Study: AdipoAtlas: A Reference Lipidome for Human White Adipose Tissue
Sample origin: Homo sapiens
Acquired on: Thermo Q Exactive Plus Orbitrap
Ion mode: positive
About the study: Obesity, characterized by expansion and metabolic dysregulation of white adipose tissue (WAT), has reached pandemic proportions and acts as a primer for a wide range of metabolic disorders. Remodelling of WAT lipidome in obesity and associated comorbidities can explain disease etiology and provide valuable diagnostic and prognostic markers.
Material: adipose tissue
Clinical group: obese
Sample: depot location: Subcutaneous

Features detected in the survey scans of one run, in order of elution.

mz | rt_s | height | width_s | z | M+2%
224.128 | 1661 | 1.9e6 | 16 | 1 | -
151.950 | 1661 | 8.9e5 | 13 | - | -
167.015 | 1661 | 8.4e5 | 12 | - | -
233.915 | 1661 | 7.6e5 | 16 | - | -
145.039 | 1661 | 5.1e5 | 21 | - | -
186.044 | 1661 | 5.8e6 | 5 | - | -
165.017 | 1661 | 1.6e6 | 13 | - | -
214.085 | 1661 | 1.0e6 | 4 | - | -
153.948 | 1661 | 7.7e5 | 10 | - | -
133.960 | 1662 | 1.8e6 | 9 | - | -
149.953 | 1662 | 1.7e6 | 10 | - | -
192.976 | 1662 | 6.3e5 | 13 | - | -
224.914 | 1662 | 1.9e6 | 10 | - | -
190.979 | 1662 | 1.1e6 | 13 | - | -
266.961 | 1662 | 7.8e5 | 11 | - | -
268.960 | 1662 | 7.8e5 | 11 | - | -
145.979 | 1663 | 3.5e6 | 16 | - | -
102.092 | 1663 | 2.8e6 | 6 | - | -
226.913 | 1663 | 1.8e6 | 9 | - | -
144.749 | 1663 | 6.1e5 | 18 | - | -
228.911 | 1663 | 5.3e5 | 7 | - | -
194.975 | 1663 | 5.1e5 | 8 | - | -
122.970 | 1663 | 7.9e5 | 19 | - | -
131.962 | 1664 | 4.0e6 | 7 | - | -
106.958 | 1664 | 6.5e5 | 18 | - | -
147.977 | 1664 | 1.5e6 | 13 | 1 | -
256.906 | 1664 | 5.0e5 | 9 | - | -
189.980 | 1665 | 1.1e6 | 26 | - | -
278.911 | 1665 | 5.4e5 | 18 | - | -
104.959 | 1666 | 1.3e6 | 10 | - | -
150.951 | 1666 | 6.2e5 | 20 | - | -
191.978 | 1666 | 5.0e5 | 17 | - | -
214.095 | 1667 | 9.0e5 | 11 | - | -
118.065 | 1669 | 2.4e6 | 3 | - | -
148.953 | 1669 | 9.8e5 | 23 | - | -
141.000 | 1670 | 2.5e6 | 3 | - | -
145.979 | 1672 | 2.2e6 | 3 | - | -
214.085 | 1672 | 1.1e6 | 12 | - | -
147.984 | 1673 | 4.9e6 | 4 | - | -
214.085 | 1674 | 6.8e5 | 8 | - | -
118.065 | 1674 | 2.3e6 | 2 | - | -
125.986 | 1676 | 4.7e6 | 3 | - | -
118.065 | 1677 | 2.1e6 | 5 | - | -
100.076 | 1679 | 5.9e6 | 6 | - | -
133.960 | 1679 | 6.3e5 | 2 | - | -
118.065 | 1680 | 2.5e6 | 2 | - | -
214.095 | 1680 | 7.6e5 | 8 | - | -
123.965 | 1680 | 5.6e6 | 4 | - | -
214.084 | 1682 | 8.9e5 | 7 | - | -
125.986 | 1682 | 3.2e6 | 3 | - | -
123.965 | 1686 | 4.3e6 | 8 | - | -
125.986 | 1687 | 2.6e6 | 2 | - | -
118.065 | 1688 | 2.2e6 | 7 | - | -
125.986 | 1689 | 2.6e6 | 6 | - | -
105.954 | 1689 | 5.8e6 | 3 | - | -
118.065 | 1689 | 2.2e6 | 5 | - | -
102.092 | 1690 | 2.0e6 | 8 | - | -
100.076 | 1692 | 5.8e6 | 6 | - | -
102.092 | 1693 | 1.5e6 | 4 | - | -
114.092 | 1693 | 7.7e5 | 6 | - | -
123.965 | 1694 | 2.9e6 | 7 | - | -
214.084 | 1694 | 7.7e5 | 13 | - | -
100.076 | 1695 | 5.7e6 | 4 | - | -
105.954 | 1696 | 4.2e6 | 3 | - | -
102.092 | 1696 | 2.1e6 | 11 | - | -
164.921 | 1696 | 5.6e5 | 19 | - | -
164.013 | 1697 | 1.1e6 | 7 | - | -
118.065 | 1697 | 2.2e6 | 12 | - | -
118.066 | 1698 | 2.0e6 | 5 | - | -
147.984 | 1699 | 1.7e6 | 4 | - | -
114.092 | 1699 | 7.1e5 | 2 | - | -
100.076 | 1701 | 5.4e6 | 4 | - | -
105.954 | 1701 | 3.3e6 | 3 | - | -
164.921 | 1701 | 6.6e5 | 4 | - | -
141.000 | 1702 | 3.0e6 | 20 | - | -
123.965 | 1702 | 2.2e6 | 9 | - | -
214.095 | 1702 | 7.4e5 | 49 | - | -
100.076 | 1703 | 5.3e6 | 6 | - | -
125.986 | 1704 | 2.0e6 | 5 | - | -
114.092 | 1705 | 7.7e5 | 13 | - | -
214.084 | 1706 | 7.0e5 | 12 | - | -
118.065 | 1706 | 2.1e6 | 2 | - | -
216.085 | 1709 | 4.9e6 | 10 | - | -
121.966 | 1709 | 3.4e6 | 8 | - | -
141.000 | 1709 | 2.9e6 | 8 | - | -
105.954 | 1709 | 2.8e6 | 6 | - | -
125.986 | 1709 | 1.8e6 | 4 | - | -
123.965 | 1709 | 1.7e6 | 7 | - | -
199.189 | 1709 | 1.4e6 | 12 | 1 | -
214.084 | 1709 | 7.3e5 | 12 | - | -
118.065 | 1710 | 2.2e6 | 5 | - | -
145.986 | 1710 | 2.1e6 | 3 | - | -
102.092 | 1710 | 1.8e6 | 6 | - | -
164.921 | 1711 | 6.7e5 | 10 | - | -
100.076 | 1711 | 5.5e6 | 6 | 1 | -
164.013 | 1711 | 7.1e5 | 21 | - | -
145.986 | 1712 | 2.1e6 | 2 | - | -
147.984 | 1712 | 1.0e6 | 9 | - | -
118.065 | 1713 | 2.1e6 | 7 | - | -
125.986 | 1714 | 2.0e6 | 3 | - | -
215.089 | 1714 | 8.0e5 | 19 | - | -
100.076 | 1715 | 5.2e6 | 2 | - | -
123.965 | 1716 | 1.4e6 | 5 | - | -
147.984 | 1717 | 8.2e5 | 6 | - | -
164.921 | 1717 | 6.2e5 | 6 | - | -
125.986 | 1717 | 1.9e6 | 3 | - | -
210.058 | 1717 | 7.4e5 | 10 | - | -
125.986 | 1719 | 1.9e6 | 3 | - | -
103.956 | 1720 | 5.1e6 | 10 | - | -
216.085 | 1720 | 4.4e6 | 8 | - | -
141.000 | 1720 | 2.8e6 | 5 | - | -
105.954 | 1720 | 2.1e6 | 3 | - | -
114.092 | 1722 | 8.6e5 | 23 | - | -
118.065 | 1724 | 2.1e6 | 2 | - | -
214.084 | 1725 | 7.8e5 | 16 | - | -
147.984 | 1725 | 7.7e5 | 13 | - | -
125.986 | 1726 | 1.7e6 | 4 | - | -
100.076 | 1728 | 5.2e6 | 3 | - | -
100.076 | 1729 | 5.6e6 | 3 | - | -
121.966 | 1729 | 2.3e6 | 15 | - | -
199.189 | 1729 | 1.4e6 | 17 | - | -
123.965 | 1729 | 1.1e6 | 12 | 1 | -
171.149 | 1730 | 5.8e5 | 11 | - | -
125.986 | 1730 | 1.8e6 | 9 | - | -
105.954 | 1731 | 1.6e6 | 4 | - | -
118.065 | 1731 | 2.1e6 | 9 | - | -
101.080 | 1734 | 5.3e5 | 13 | 1 | -
177.055 | 1737 | 5.6e5 | 34 | - | -
141.000 | 1737 | 2.8e6 | 9 | - | -
118.065 | 1737 | 2.2e6 | 5 | - | -
216.085 | 1738 | 5.0e6 | 25 | - | -
215.089 | 1738 | 7.7e5 | 18 | - | -
147.984 | 1738 | 5.6e5 | 2 | - | -
159.030 | 1738 | 5.2e5 | 7 | - | -
214.084 | 1739 | 8.4e5 | 15 | - | -
114.092 | 1739 | 7.6e5 | 4 | - | -
121.966 | 1741 | 2.0e6 | 7 | - | -
123.965 | 1741 | 8.9e5 | 4 | - | -
103.956 | 1741 | 3.2e6 | 4 | - | -
125.986 | 1744 | 1.7e6 | 4 | - | -
103.956 | 1746 | 3.2e6 | 6 | - | -
214.084 | 1746 | 7.1e5 | 4 | - | -
147.984 | 1746 | 5.3e5 | 17 | - | -
125.986 | 1747 | 1.7e6 | 4 | - | -
164.921 | 1747 | 5.9e5 | 25 | - | -
141.000 | 1748 | 3.0e6 | 9 | - | -
118.065 | 1748 | 2.2e6 | 8 | - | -
215.089 | 1748 | 7.4e5 | 80 | - | -
214.084 | 1749 | 8.3e5 | 17 | - | -
101.080 | 1749 | 5.0e5 | 4 | - | -
226.951 | 1749 | 5.1e5 | 27 | - | -
100.076 | 1751 | 5.6e6 | 2 | - | -
167.013 | 1752 | 1.2e6 | 30 | - | -
100.076 | 1753 | 5.0e6 | 3 | - | -
125.986 | 1753 | 1.7e6 | 8 | - | -
105.954 | 1754 | 1.2e6 | 8 | - | -
118.065 | 1755 | 2.1e6 | 9 | - | -
159.030 | 1756 | 5.1e5 | 19 | - | -
288.922 | 1757 | 7.3e5 | 88 | - | -
118.065 | 1759 | 2.1e6 | 4 | - | -
214.095 | 1759 | 7.1e5 | 47 | 1 | -
103.956 | 1759 | 2.8e6 | 5 | - | -
105.954 | 1759 | 1.2e6 | 5 | - | -
100.076 | 1760 | 5.4e6 | 8 | - | -
125.986 | 1761 | 1.8e6 | 5 | - | -
105.954 | 1763 | 1.2e6 | 10 | - | -
214.084 | 1763 | 7.5e5 | 10 | - | -
220.935 | 1763 | 7.1e5 | 149 | - | -
100.076 | 1764 | 5.3e6 | 4 | 1 | -
216.085 | 1764 | 5.1e6 | 16 | - | -
141.000 | 1764 | 2.9e6 | 10 | - | -
145.986 | 1766 | 9.9e5 | 75 | - | -
216.085 | 1767 | 4.5e6 | 6 | - | -
171.149 | 1768 | 5.4e5 | 9 | - | -
149.023 | 1769 | 6.0e5 | 10 | - | -
100.076 | 1770 | 5.1e6 | 3 | 1 | -
118.065 | 1770 | 2.2e6 | 9 | - | -
214.084 | 1771 | 7.6e5 | 6 | - | -
199.189 | 1771 | 1.3e6 | 3 | - | -
114.092 | 1773 | 8.1e5 | 20 | - | -
171.149 | 1773 | 5.1e5 | 10 | - | -
100.076 | 1774 | 5.2e6 | 4 | - | -
103.956 | 1774 | 2.2e6 | 4 | - | -
100.076 | 1775 | 5.4e6 | 6 | - | -
141.000 | 1775 | 2.5e6 | 3 | - | -
105.954 | 1775 | 1.1e6 | 3 | - | -
214.085 | 1775 | 7.4e5 | 6 | - | -
103.956 | 1776 | 2.4e6 | 4 | - | -
118.065 | 1776 | 2.1e6 | 10 | - | -
123.965 | 1777 | 6.5e5 | 14 | - | -
149.023 | 1778 | 5.1e5 | 3 | - | -
216.085 | 1780 | 4.7e6 | 22 | - | -
214.084 | 1780 | 7.8e5 | 7 | - | -
103.956 | 1780 | 2.2e6 | 11 | - | -
149.023 | 1781 | 5.0e5 | 7 | - | -
214.095 | 1781 | 6.1e5 | 13 | 1 | -
214.085 | 1781 | 6.0e5 | 4 | - | -
177.055 | 1781 | 5.1e5 | 103 | - | -
118.065 | 1783 | 2.1e6 | 3 | - | -
159.030 | 1783 | 5.2e5 | 16 | - | -
214.084 | 1783 | 7.3e5 | 8 | - | -
226.952 | 1784 | 5.1e5 | 13 | - | -
100.076 | 1785 | 5.3e6 | 4 | - | -
118.065 | 1785 | 2.1e6 | 11 | - | -
141.000 | 1787 | 2.2e6 | 2 | - | -
100.076 | 1788 | 5.6e6 | 5 | - | -
149.023 | 1788 | 5.7e5 | 3 | - | -
121.966 | 1788 | 1.2e6 | 203 | - | -
141.000 | 1790 | 2.5e6 | 7 | - | -
103.956 | 1792 | 2.1e6 | 5 | - | -
226.951 | 1792 | 5.3e5 | 24 | - | -
105.954 | 1793 | 9.8e5 | 8 | - | -
158.154 | 1793 | 4.9e5 | 22 | - | -
125.986 | 1794 | 1.6e6 | 12 | - | -
171.149 | 1794 | 5.4e5 | 22 | - | -
167.013 | 1795 | 1.2e6 | 34 | - | -
114.092 | 1795 | 8.4e5 | 25 | - | -
210.058 | 1795 | 7.1e5 | 30 | - | -
214.085 | 1797 | 6.5e5 | 7 | - | -
100.076 | 1798 | 5.6e6 | 3 | - | -
141.000 | 1799 | 2.5e6 | 6 | - | -
216.085 | 1799 | 4.5e6 | 16 | - | -
118.065 | 1799 | 2.0e6 | 8 | - | -
199.189 | 1799 | 1.5e6 | 15 | - | -
214.084 | 1799 | 6.6e5 | 6 | - | -
149.023 | 1803 | 5.7e5 | 16 | - | -
141.000 | 1803 | 2.5e6 | 4 | - | -
214.084 | 1804 | 7.2e5 | 8 | - | -
101.080 | 1804 | 5.2e5 | 18 | - | -
105.954 | 1806 | 9.3e5 | 9 | - | -
123.965 | 1806 | 5.3e5 | 8 | - | -
103.956 | 1807 | 2.0e6 | 9 | - | -
217.089 | 1807 | 5.6e5 | 21 | - | -
199.189 | 1808 | 1.3e6 | 3 | - | -
171.149 | 1808 | 5.0e5 | 19 | - | -
105.954 | 1809 | 8.5e5 | 5 | - | -
164.921 | 1810 | 5.0e5 | 33 | - | -
103.956 | 1810 | 1.8e6 | 4 | - | -
214.084 | 1810 | 6.9e5 | 4 | - | -
210.058 | 1810 | 6.4e5 | 7 | - | -
125.986 | 1811 | 1.7e6 | 8 | - | -
149.023 | 1811 | 5.2e5 | 4 | - | -
167.013 | 1814 | 8.6e5 | 2 | - | -
103.956 | 1815 | 1.9e6 | 9 | - | -
214.084 | 1815 | 7.4e5 | 6 | - | -
141.000 | 1815 | 2.7e6 | 12 | - | -
118.065 | 1815 | 2.1e6 | 8 | - | -
105.954 | 1817 | 8.4e5 | 18 | - | -
210.058 | 1817 | 7.5e5 | 65 | - | -
100.076 | 1819 | 5.7e6 | 5 | - | -
102.092 | 1820 | 1.9e6 | 3 | - | -
214.085 | 1820 | 6.5e5 | 5 | - | -
149.023 | 1820 | 5.8e5 | 11 | - | -
214.085 | 1821 | 6.1e5 | 11 | - | -
114.092 | 1822 | 8.4e5 | 17 | - | -
226.951 | 1823 | 5.0e5 | 5 | - | -
125.986 | 1824 | 1.6e6 | 9 | - | -
141.000 | 1825 | 2.5e6 | 3 | - | -
118.065 | 1825 | 2.1e6 | 4 | - | -
123.965 | 1825 | 5.0e5 | 12 | - | -
103.956 | 1825 | 1.8e6 | 6 | - | -
214.084 | 1826 | 7.8e5 | 13 | - | -
103.956 | 1827 | 1.7e6 | 3 | - | -
226.951 | 1827 | 5.4e5 | 12 | - | -
214.095 | 1828 | 7.8e5 | 50 | 1 | -
141.000 | 1829 | 2.7e6 | 10 | - | -
118.065 | 1829 | 2.1e6 | 5 | - | -
105.954 | 1830 | 7.8e5 | 3 | - | -
102.092 | 1831 | 2.2e6 | 21 | - | -
100.076 | 1834 | 5.8e6 | 4 | - | -
118.065 | 1834 | 2.1e6 | 3 | - | -
105.954 | 1835 | 7.7e5 | 5 | - | -
214.095 | 1835 | 6.6e5 | 16 | - | -
100.076 | 1836 | 4.9e6 | 3 | 1 | -
123.965 | 1836 | 5.2e5 | 24 | - | -
141.000 | 1837 | 2.4e6 | 3 | - | -
105.954 | 1838 | 7.3e5 | 3 | - | -
199.189 | 1838 | 1.3e6 | 3 | - | -
214.084 | 1838 | 7.8e5 | 8 | - | -
212.074 | 1840 | 1.4e6 | 6 | - | -
125.986 | 1841 | 1.6e6 | 4 | - | -
105.954 | 1841 | 7.7e5 | 5 | - | -
100.076 | 1842 | 5.3e6 | 3 | - | -
125.986 | 1843 | 1.6e6 | 6 | - | -
103.956 | 1843 | 1.6e6 | 2 | - | -
171.149 | 1843 | 5.0e5 | 5 | - | -
118.065 | 1844 | 2.1e6 | 10 | - | -
215.089 | 1844 | 7.4e5 | 92 | - | -
288.922 | 1846 | 8.1e5 | 117 | - | -
100.076 | 1847 | 5.3e6 | 5 | 1 | -
141.000 | 1847 | 2.8e6 | 3 | - | -
118.065 | 1847 | 2.0e6 | 2 | - | -
145.986 | 1848 | 6.4e5 | 110 | - | -
171.149 | 1848 | 5.2e5 | 15 | - | -
103.956 | 1848 | 1.6e6 | 5 | - | -
105.954 | 1848 | 7.1e5 | 5 | - | -
159.030 | 1848 | 5.0e5 | 15 | - | -
141.000 | 1849 | 2.5e6 | 4 | - | -
214.094 | 1849 | 5.3e5 | 14 | - | -
146.980 | 1851 | 5.9e6 | 4 | - | -
100.076 | 1852 | 4.8e6 | 2 | - | -
118.065 | 1852 | 2.1e6 | 5 | - | -
217.089 | 1852 | 5.0e5 | 8 | 1 | -
103.956 | 1853 | 1.8e6 | 4 | - | -
214.084 | 1853 | 7.2e5 | 10 | - | -
125.986 | 1853 | 1.7e6 | 8 | - | -
199.189 | 1853 | 1.4e6 | 5 | - | -
220.935 | 1853 | 6.8e5 | 99 | - | -
105.954 | 1854 | 7.1e5 | 12 | - | -
167.013 | 1856 | 1.2e6 | 56 | - | -
118.065 | 1857 | 2.1e6 | 5 | - | -
103.956 | 1857 | 1.6e6 | 5 | - | -
226.951 | 1858 | 5.4e5 | 32 | - | -
118.065 | 1860 | 2.1e6 | 11 | - | -
214.085 | 1860 | 7.4e5 | 13 | - | -
102.092 | 1865 | 2.2e6 | 26 | - | -
214.084 | 1866 | 7.6e5 | 7 | - | -
171.149 | 1866 | 5.0e5 | 9 | - | -
146.980 | 1867 | 5.6e6 | 6 | - | -
125.986 | 1867 | 1.5e6 | 2 | - | -
100.076 | 1868 | 5.2e6 | 4 | - | -
118.065 | 1869 | 2.0e6 | 2 | - | -
214.095 | 1869 | 6.7e5 | 30 | - | -
141.000 | 1871 | 2.8e6 | 8 | - | -
105.954 | 1871 | 7.5e5 | 7 | - | -
149.023 | 1871 | 6.2e5 | 52 | - | -
217.089 | 1871 | 5.9e5 | 20 | - | -
167.013 | 1873 | 8.9e5 | 5 | - | -
146.980 | 1873 | 5.5e6 | 4 | - | -
214.084 | 1873 | 7.0e5 | 11 | - | -
226.951 | 1873 | 5.8e5 | 39 | - | -
103.956 | 1876 | 1.6e6 | 9 | - | -
105.954 | 1876 | 7.7e5 | 9 | - | -
146.980 | 1877 | 5.4e6 | 2 | - | -
114.092 | 1877 | 8.3e5 | 38 | - | -
100.076 | 1878 | 5.9e6 | 8 | 1 | -
146.980 | 1878 | 5.8e6 | 7 | - | -
141.000 | 1879 | 2.5e6 | 4 | - | -
214.095 | 1879 | 6.7e5 | 26 | - | -
118.065 | 1879 | 2.0e6 | 5 | - | -
125.986 | 1879 | 1.6e6 | 5 | - | -
146.980 | 1881 | 5.4e6 | 3 | 1 | -
177.055 | 1882 | 5.2e5 | 56 | - | -
100.076 | 1883 | 5.4e6 | 3 | - | -
149.023 | 1883 | 5.7e5 | 11 | - | -
171.149 | 1883 | 5.0e5 | 16 | - | -
101.080 | 1884 | 5.3e5 | 13 | - | -
118.065 | 1885 | 2.1e6 | 8 | - | -
103.956 | 1885 | 1.4e6 | 4 | - | -
102.092 | 1887 | 2.1e6 | 8 | - | -
103.956 | 1888 | 1.6e6 | 3 | - | -
105.954 | 1888 | 7.2e5 | 9 | - | -
141.000 | 1889 | 2.5e6 | 6 | - | -
214.084 | 1889 | 6.3e5 | 6 | - | -
100.076 | 1890 | 5.5e6 | 2 | - | -
103.956 | 1891 | 1.6e6 | 7 | - | -
105.954 | 1891 | 7.0e5 | 4 | - | -
214.084 | 1891 | 7.0e5 | 13 | - | -
141.000 | 1892 | 2.7e6 | 5 | - | -
100.076 | 1892 | 5.4e6 | 3 | - | -
217.089 | 1892 | 5.5e5 | 18 | - | -
146.980 | 1894 | 5.4e6 | 7 | - | -
102.092 | 1894 | 1.9e6 | 17 | - | -
100.076 | 1894 | 4.9e6 | 3 | - | -
100.076 | 1896 | 4.9e6 | 2 | - | -
141.000 | 1896 | 2.5e6 | 4 | - | -
118.065 | 1896 | 2.0e6 | 2 | - | -
105.954 | 1898 | 6.5e5 | 4 | - | -
118.065 | 1898 | 2.2e6 | 4 | - | -
210.058 | 1899 | 7.0e5 | 24 | - | -
103.956 | 1900 | 1.5e6 | 10 | - | -
146.980 | 1901 | 5.4e6 | 6 | - | -
141.000 | 1901 | 2.5e6 | 6 | - | -
171.149 | 1901 | 5.2e5 | 13 | - | -
100.076 | 1903 | 5.4e6 | 7 | 1 | -
171.149 | 1903 | 5.0e5 | 4 | - | -
141.000 | 1905 | 2.7e6 | 3 | - | -
118.065 | 1905 | 2.1e6 | 6 | - | -
146.980 | 1906 | 5.3e6 | 7 | - | -
100.076 | 1908 | 5.5e6 | 7 | - | -
114.092 | 1909 | 8.2e5 | 27 | - | -
214.085 | 1910 | 7.4e5 | 21 | - | -
171.149 | 1910 | 5.2e5 | 5 | - | -
118.065 | 1911 | 2.1e6 | 6 | - | -
146.980 | 1911 | 5.1e6 | 7 | - | -
141.000 | 1911 | 2.6e6 | 6 | - | -
103.956 | 1911 | 1.5e6 | 13 | - | -
100.076 | 1912 | 5.5e6 | 3 | - | -
214.084 | 1913 | 7.1e5 | 5 | - | -
214.084 | 1916 | 7.4e5 | 20 | - | -
101.080 | 1916 | 5.1e5 | 3 | 1 | -
171.149 | 1917 | 5.1e5 | 6 | - | -
114.092 | 1917 | 8.4e5 | 16 | - | -
146.980 | 1918 | 5.2e6 | 8 | - | -
149.023 | 1918 | 5.6e5 | 31 | - | -
100.076 | 1918 | 5.1e6 | 3 | - | -
171.149 | 1919 | 5.2e5 | 11 | - | -
118.065 | 1920 | 2.1e6 | 6 | - | -
103.956 | 1920 | 1.6e6 | 2 | - | -
212.074 | 1920 | 1.4e6 | 93 | - | -
